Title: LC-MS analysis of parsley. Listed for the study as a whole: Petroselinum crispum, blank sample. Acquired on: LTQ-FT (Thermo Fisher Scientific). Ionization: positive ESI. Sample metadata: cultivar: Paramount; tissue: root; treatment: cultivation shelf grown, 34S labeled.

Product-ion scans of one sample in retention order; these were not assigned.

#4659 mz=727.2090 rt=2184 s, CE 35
peak	Mass	Rel. Int.
1	271.1049	89
2	336.9294	3
3	403.2512	4
4	415.3354	3
5	433.0677	73
6	565.1418	100
7	577.3372	4
8	595.1689	17
9	708.3038	6
10	709.3210	8

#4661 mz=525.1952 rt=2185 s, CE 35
peak	Mass	Rel. Int.
1	349.0844	3
2	393.3114	100
3	478.9250	3
4	507.2656	7
5	513.8787	2

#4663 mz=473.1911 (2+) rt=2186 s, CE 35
peak	Mass	Rel. Int.
1	211.9960	8
2	367.7230	9
3	416.1981	21
4	435.2191	7
5	441.7112	8
6	450.2519	23
7	455.8717	47
8	456.8155	8
9	464.5546	100
10	465.4157	10

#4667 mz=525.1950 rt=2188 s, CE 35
peak	Mass	Rel. Int.
1	349.3893	2
2	363.2601	3
3	393.2067	100
4	447.0938	3
5	507.2602	11
6	516.0314	2

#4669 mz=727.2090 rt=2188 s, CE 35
peak	Mass	Rel. Int.
1	271.0341	100
2	272.1533	13
3	367.1905	4
4	415.2111	4
5	433.1958	59
6	434.2283	9
7	565.1257	98
8	566.2147	25
9	595.0167	15
10	709.2257	4

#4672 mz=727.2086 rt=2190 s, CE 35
peak	Mass	Rel. Int.
1	271.0561	100
2	313.1827	5
3	403.1123	3
4	415.1514	5
5	433.2025	68
6	565.0773	95
7	577.3009	5
8	595.2647	13
9	708.6682	5
10	709.3818	3

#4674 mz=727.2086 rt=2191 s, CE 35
peak	Mass	Rel. Int.
1	271.1355	100
2	272.2027	15
3	415.2416	5
4	433.0983	63
5	434.1680	16
6	565.1264	90
7	566.1402	26
8	595.2274	14
9	596.2244	7
10	710.1265	8

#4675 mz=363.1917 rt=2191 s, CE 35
peak	Mass	Rel. Int.
1	187.1525	4
2	234.1192	95
3	303.2122	100

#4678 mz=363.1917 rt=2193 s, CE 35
peak	Mass	Rel. Int.
1	187.1575	6
2	234.1312	99
3	303.1863	100

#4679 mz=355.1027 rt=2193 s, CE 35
peak	Mass	Rel. Int.
1	145.0410	3
2	162.9318	100
3	193.1084	15
4	337.1383	6

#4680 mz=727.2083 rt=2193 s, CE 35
peak	Mass	Rel. Int.
1	271.1107	100
2	272.2005	15
3	415.1826	5
4	433.1264	60
5	434.1534	14
6	565.1268	82
7	566.2057	24
8	577.1363	4
9	595.2130	18
10	709.3533	7

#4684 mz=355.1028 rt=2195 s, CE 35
peak	Mass	Rel. Int.
1	145.0175	3
2	162.9832	100
3	193.0459	11
4	337.2066	6

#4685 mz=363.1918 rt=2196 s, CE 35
peak	Mass	Rel. Int.
1	187.1940	4
2	234.1137	99
3	303.2468	100

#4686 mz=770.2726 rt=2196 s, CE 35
peak	Mass	Rel. Int.
1	230.9721	18
2	248.8080	11
3	342.9048	6
4	357.0582	5
5	374.9916	34
6	392.9182	64
7	410.3136	15
8	410.9663	100
9	429.0031	20
10	590.7141	21

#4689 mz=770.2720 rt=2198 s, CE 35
peak	Mass	Rel. Int.
1	231.0131	17
2	307.1384	5
3	357.2117	12
4	375.1343	24
5	393.0491	60
6	410.2058	14
7	410.9761	100
8	428.8351	21
9	572.8195	7
10	590.6462	20

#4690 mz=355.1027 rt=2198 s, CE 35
peak	Mass	Rel. Int.
1	144.9743	2
2	162.9304	100
3	192.9932	13
4	337.2059	5

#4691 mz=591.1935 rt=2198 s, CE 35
peak	Mass	Rel. Int.
1	260.1306	43
2	392.9758	46
3	429.3621	22
4	443.3737	26
5	444.3596	39
6	465.2363	14
7	534.9896	28
8	547.0961	16
9	572.3899	94
10	573.3282	100

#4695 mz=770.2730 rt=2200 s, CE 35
peak	Mass	Rel. Int.
1	230.8835	18
2	249.0561	7
3	357.0428	11
4	375.0801	27
5	392.4210	10
6	393.0771	54
7	410.3035	14
8	410.9099	100
9	428.8917	23
10	590.8336	26

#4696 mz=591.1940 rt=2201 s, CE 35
peak	Mass	Rel. Int.
1	248.7247	18
2	260.1263	100
3	261.1808	23
4	410.8742	43
5	461.2996	16
6	545.5560	31
7	554.2449	17
8	572.5339	94
9	573.2988	82
10	581.1936	15

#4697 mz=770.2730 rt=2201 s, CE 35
peak	Mass	Rel. Int.
1	231.0244	16
2	357.1949	6
3	374.9592	31
4	392.8964	55
5	394.0565	4
6	410.2488	9
7	410.9169	100
8	428.9743	22
9	572.8030	5
10	590.7237	22

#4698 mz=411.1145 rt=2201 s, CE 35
peak	Mass	Rel. Int.
1	203.0023	31
2	230.9768	16
3	261.2974	9
4	297.2382	11
5	317.2270	14
6	329.3069	14
7	367.2893	18
8	375.3298	12
9	393.2325	100
10	402.0537	23

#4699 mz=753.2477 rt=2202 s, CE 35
peak	Mass	Rel. Int.
1	359.0757	49
2	475.5352	55
3	587.3294	52
4	599.1176	70
5	623.1942	92
6	667.3627	61
7	691.2437	50
8	729.2453	100
9	730.9333	70
10	735.2895	94

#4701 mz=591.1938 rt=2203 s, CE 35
peak	Mass	Rel. Int.
1	260.1167	100
2	261.1565	19
3	410.9833	28
4	422.2859	14
5	443.3064	22
6	444.2250	22
7	555.0430	12
8	572.3383	42
9	573.3643	65
10	582.6249	12

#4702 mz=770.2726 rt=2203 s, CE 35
peak	Mass	Rel. Int.
1	230.9877	17
2	357.0850	9
3	375.1788	24
4	392.9048	62
5	393.9819	6
6	410.2117	14
7	410.8524	100
8	412.0316	13
9	428.9034	24
10	590.6988	25

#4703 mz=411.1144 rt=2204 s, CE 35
peak	Mass	Rel. Int.
1	183.9265	5
2	203.1177	13
3	261.1944	6
4	278.3083	6
5	279.1599	10
6	317.3365	6
7	375.0448	16
8	392.2960	15
9	393.1793	100
10	402.1646	15

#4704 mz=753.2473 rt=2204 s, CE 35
peak	Mass	Rel. Int.
1	560.7864	50
2	591.3575	42
3	615.2427	38
4	621.7471	41
5	623.4311	47
6	624.3762	33
7	709.5774	55
8	722.3735	100
9	732.1668	74
10	734.5151	65

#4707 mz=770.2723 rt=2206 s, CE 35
peak	Mass	Rel. Int.
1	231.0384	15
2	248.9261	6
3	357.1630	9
4	375.0399	32
5	392.3922	8
6	393.0095	48
7	410.8853	100
8	412.0367	12
9	428.9157	19
10	590.7452	25

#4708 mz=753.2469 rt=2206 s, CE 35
peak	Mass	Rel. Int.
1	561.2877	45
2	582.6021	57
3	591.4727	92
4	636.8434	45
5	673.3376	100
6	691.7099	45
7	717.0485	56
8	720.6555	68
9	734.4133	92
10	735.3143	76

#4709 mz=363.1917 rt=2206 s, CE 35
peak	Mass	Rel. Int.
1	187.1255	5
2	234.1473	100
3	235.1175	30
4	303.2246	92
5	304.1976	42

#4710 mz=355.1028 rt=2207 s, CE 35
peak	Mass	Rel. Int.
1	151.0643	3
2	163.0353	76
3	164.0119	100
4	193.0703	11
5	194.1077	24
6	263.2954	3
7	310.1897	10
8	337.3063	16
9	338.2351	24
10	339.3396	4
